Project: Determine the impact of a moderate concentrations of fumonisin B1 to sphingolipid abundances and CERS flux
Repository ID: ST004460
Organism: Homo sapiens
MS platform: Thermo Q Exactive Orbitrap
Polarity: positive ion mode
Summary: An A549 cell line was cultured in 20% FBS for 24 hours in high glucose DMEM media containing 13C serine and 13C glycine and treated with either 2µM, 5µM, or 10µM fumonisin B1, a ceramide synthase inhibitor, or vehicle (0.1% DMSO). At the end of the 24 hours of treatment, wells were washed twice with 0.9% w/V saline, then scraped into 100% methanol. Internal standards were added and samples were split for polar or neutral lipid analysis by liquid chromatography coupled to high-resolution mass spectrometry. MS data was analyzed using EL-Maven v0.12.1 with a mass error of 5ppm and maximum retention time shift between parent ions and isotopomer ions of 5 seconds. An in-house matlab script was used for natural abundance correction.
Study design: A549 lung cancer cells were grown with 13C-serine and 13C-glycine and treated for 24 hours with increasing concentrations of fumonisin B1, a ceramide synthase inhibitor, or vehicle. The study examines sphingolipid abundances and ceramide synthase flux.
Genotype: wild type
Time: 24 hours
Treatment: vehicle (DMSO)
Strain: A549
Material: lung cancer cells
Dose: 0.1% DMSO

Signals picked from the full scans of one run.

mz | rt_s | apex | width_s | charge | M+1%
1519.597 | 717 | 2.4e7 | 4 | 1 | 64
820.359 | 717 | 2.1e7 | 5 | 1 | 35
1536.623 | 717 | 2.0e7 | 5 | 1 | 69
782.283 | 717 | 1.2e7 | 6 | 1 | 36
798.540 | 717 | 5.4e6 | 7 | 1 | 42
1552.171 | 717 | 3.8e6 | 5 | 1 | 77
792.590 | 717 | 1.7e7 | 11 | 1 | 44
1541.579 | 717 | 3.9e6 | 4 | 1 | 55
1478.116 | 718 | 2.1e7 | 5 | 1 | 92
1570.178 | 718 | 6.4e6 | 9 | - | -
775.545 | 718 | 3.2e6 | 6 | - | -
1442.059 | 718 | 2.5e6 | 4 | 1 | 74
818.607 | 719 | 4.2e6 | 6 | 1 | 60
718.538 | 719 | 6.3e7 | 5 | 1 | 43
1510.122 | 719 | 1.8e7 | 4 | 1 | 101
577.519 | 719 | 1.6e7 | 6 | 1 | 41
1508.159 | 719 | 2.4e6 | 8 | 1 | 117
730.574 | 720 | 3.2e6 | 8 | - | -
1500.079 | 720 | 2.0e6 | 3 | 1 | 107
750.544 | 720 | 8.3e7 | 5 | 1 | 49
860.616 | 720 | 8.8e6 | 7 | 1 | 57
1468.075 | 720 | 3.1e6 | 4 | 1 | 95
748.585 | 721 | 2.3e7 | 12 | 1 | 45
1533.613 | 721 | 5.7e6 | 4 | 1 | 61
609.524 | 721 | 4.5e6 | 5 | 1 | 46
1554.185 | 721 | 3.5e6 | 4 | 1 | 101
772.525 | 721 | 2.7e6 | 6 | 1 | 55
688.528 | 721 | 2.2e6 | 4 | 1 | 52
794.605 | 721 | 4.9e7 | 5 | 1 | 50
1550.639 | 721 | 2.6e6 | 4 | 1 | 70
1546.179 | 722 | 3.6e7 | 6 | 1 | 98
798.600 | 722 | 9.6e6 | 12 | - | -
732.590 | 722 | 8.4e6 | 6 | 1 | 52
796.299 | 722 | 6.2e6 | 4 | 1 | 36
834.375 | 722 | 3.8e6 | 4 | 1 | 43
1563.210 | 722 | 3.3e6 | 4 | 1 | 79
780.590 | 722 | 2.1e6 | 10 | - | -
774.317 | 722 | 2.1e8 | 5 | 1 | 32
791.343 | 722 | 4.7e7 | 4 | 1 | 32
1536.138 | 722 | 7.3e6 | 4 | 1 | 93
1547.628 | 722 | 5.9e6 | 3 | 1 | 59
550.628 | 722 | 4.7e6 | 7 | 1 | 46
802.626 | 722 | 2.6e6 | 5 | - | -
1580.201 | 722 | 2.2e6 | 4 | 1 | 106
803.632 | 723 | 6.4e7 | 5 | 1 | 50
834.601 | 723 | 3.6e7 | 6 | 1 | 52
1589.226 | 723 | 4.1e6 | 5 | 1 | 106
808.583 | 723 | 2.8e7 | 6 | 1 | 54
1504.132 | 723 | 7.1e6 | 6 | 1 | 103
786.601 | 724 | 9.2e8 | 7 | 1 | 49
1572.195 | 724 | 3.5e7 | 5 | 1 | 97
799.604 | 724 | 4.4e6 | 10 | - | -
1530.146 | 724 | 1.5e7 | 5 | 1 | 103
752.559 | 724 | 2.7e6 | 2 | 1 | 50
824.556 | 724 | 2.3e6 | 7 | 1 | 65
744.554 | 725 | 1.2e8 | 6 | 1 | 47
603.535 | 725 | 2.5e7 | 6 | 1 | 43
792.554 | 725 | 1.3e7 | 4 | 1 | 50
1488.099 | 725 | 5.5e6 | 4 | 1 | 96
766.536 | 725 | 4.7e6 | 6 | 1 | 60
651.535 | 725 | 2.4e6 | 3 | 1 | 47
1560.195 | 726 | 2.1e6 | 11 | - | -
1596.195 | 726 | 1.2e7 | 5 | 1 | 101
1620.195 | 726 | 3.2e6 | 7 | 1 | 95
810.601 | 727 | 2.1e8 | 6 | 1 | 50
1554.146 | 727 | 8.6e6 | 6 | 1 | 110
832.583 | 727 | 5.7e6 | 7 | 1 | 54
1494.089 | 727 | 2.1e6 | 11 | 1 | 114
1514.107 | 727 | 8.6e6 | 6 | 1 | 78
1512.097 | 727 | 5.0e6 | 5 | 1 | 104
1528.129 | 727 | 2.9e6 | 6 | 1 | 93
1536.098 | 728 | 7.0e6 | 4 | 1 | 96
1578.145 | 728 | 4.4e6 | 6 | 1 | 103
768.554 | 728 | 1.5e8 | 5 | 1 | 55
627.535 | 728 | 3.9e7 | 5 | 1 | 42
1538.108 | 728 | 1.5e7 | 4 | 1 | 97
790.535 | 728 | 4.8e6 | 6 | 1 | 52
758.606 | 728 | 2.2e6 | 10 | 1 | 61
718.575 | 729 | 4.1e7 | 6 | 1 | 45
1504.171 | 729 | 2.0e6 | 4 | 1 | 87
738.544 | 730 | 1.0e7 | 5 | 1 | 50
494.566 | 731 | 2.4e6 | 5 | 1 | 43
676.528 | 731 | 2.3e6 | 5 | 1 | 42
537.536 | 731 | 5.5e6 | 5 | 1 | 52
824.617 | 731 | 4.7e6 | 10 | 1 | 57
1506.183 | 731 | 2.1e6 | 7 | 1 | 81
1561.198 | 731 | 2.0e6 | 11 | - | -
720.591 | 732 | 7.3e7 | 5 | 1 | 45
742.573 | 732 | 3.1e6 | 6 | 1 | 44
858.599 | 732 | 2.6e6 | 7 | 1 | 50
782.606 | 732 | 2.4e6 | 6 | 1 | 46
836.617 | 733 | 6.0e7 | 7 | 1 | 51
738.625 | 733 | 9.1e6 | 5 | 1 | 46
653.551 | 733 | 2.2e6 | 6 | 1 | 47
779.632 | 733 | 1.2e8 | 5 | 1 | 47
774.601 | 733 | 1.2e8 | 7 | 1 | 51
794.570 | 733 | 1.1e7 | 6 | 1 | 61
796.580 | 733 | 8.7e6 | 5 | 1 | 37
737.586 | 734 | 2.1e7 | 5 | 1 | 44
778.627 | 734 | 4.9e6 | 6 | - | -
